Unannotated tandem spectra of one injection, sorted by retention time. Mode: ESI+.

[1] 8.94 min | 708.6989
Low, 0-4%: 603.533	650.646	706.435	437.363	264.268	547.469	263.236
Mid, 4-15%: 411.347	632.629	409.332
High, 15-50%: 59.063	575.504	435.347
Top, 50-100%: 708.694

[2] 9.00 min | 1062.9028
Low, 0-4%: 1002.660	1002.745
Mid, 4-15%: 413.267	1045.815
Top, 50-100%: 672.623	1062.903

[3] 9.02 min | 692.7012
Low, 0-4%: 657.578	634.650	339.294	619.547	675.586	674.635	674.665	393.340
Mid, 4-15%: 302.144	59.062
High, 15-50%: 413.268	301.141
Top, 50-100%: 692.700	414.269

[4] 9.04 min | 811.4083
Low, 0-4%: 185.075	752.582	752.521
Mid, 4-15%: 184.073
High, 15-50%: 709.379
Top, 50-100%: 811.409

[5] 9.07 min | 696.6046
Low, 0-4%: 661.598	311.227	563.499	674.650	537.486
Mid, 4-15%: 423.348	581.543	397.332	591.537	577.523	409.333
High, 15-50%: 369.352	678.674
Top, 50-100%: 696.614

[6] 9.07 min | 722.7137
Low, 0-4%: 646.651	425.361	547.473	88.113	705.491	561.490	575.505	505.422	463.375	451.378	449.360	704.688
Mid, 4-15%: 59.063
Top, 50-100%: 722.714

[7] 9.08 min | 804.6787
Low, 0-4%: 621.488	493.426	601.513	521.458	802.119	495.441	577.536
Mid, 4-15%: 575.505	184.074	745.475	573.486
High, 15-50%: 414.270	413.267
Top, 50-100%: 804.686

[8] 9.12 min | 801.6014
Low, 0-4%: 547.380	743.587	573.498	595.496
Mid, 4-15%: 219.174	595.473	783.701	545.364	59.061
Top, 50-100%: 801.594	184.072

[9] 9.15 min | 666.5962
Low, 0-4%: 369.353	647.652	646.653	283.282	618.652	279.286	282.279	311.296	649.637
Mid, 4-15%: 265.271	264.268	630.649	266.275
Top, 50-100%: 648.656

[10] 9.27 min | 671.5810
Low, 0-4%: 303.234	398.371	367.334	393.305	393.289	135.117	147.119	161.132	285.221	243.209	397.362
High, 15-50%: 636.601
Top, 50-100%: 671.578	369.351

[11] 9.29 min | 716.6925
High, 15-50%: 59.062
Top, 50-100%: 716.691

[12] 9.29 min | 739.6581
Low, 0-4%: 465.390	80.947	577.514	551.501	465.369	521.441
Mid, 4-15%: 441.388	578.511	466.394	442.390	440.384
High, 15-50%: 681.624	680.617
Top, 50-100%: 739.649

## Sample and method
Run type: pooled QC
Method: positive mode QTOF
Title: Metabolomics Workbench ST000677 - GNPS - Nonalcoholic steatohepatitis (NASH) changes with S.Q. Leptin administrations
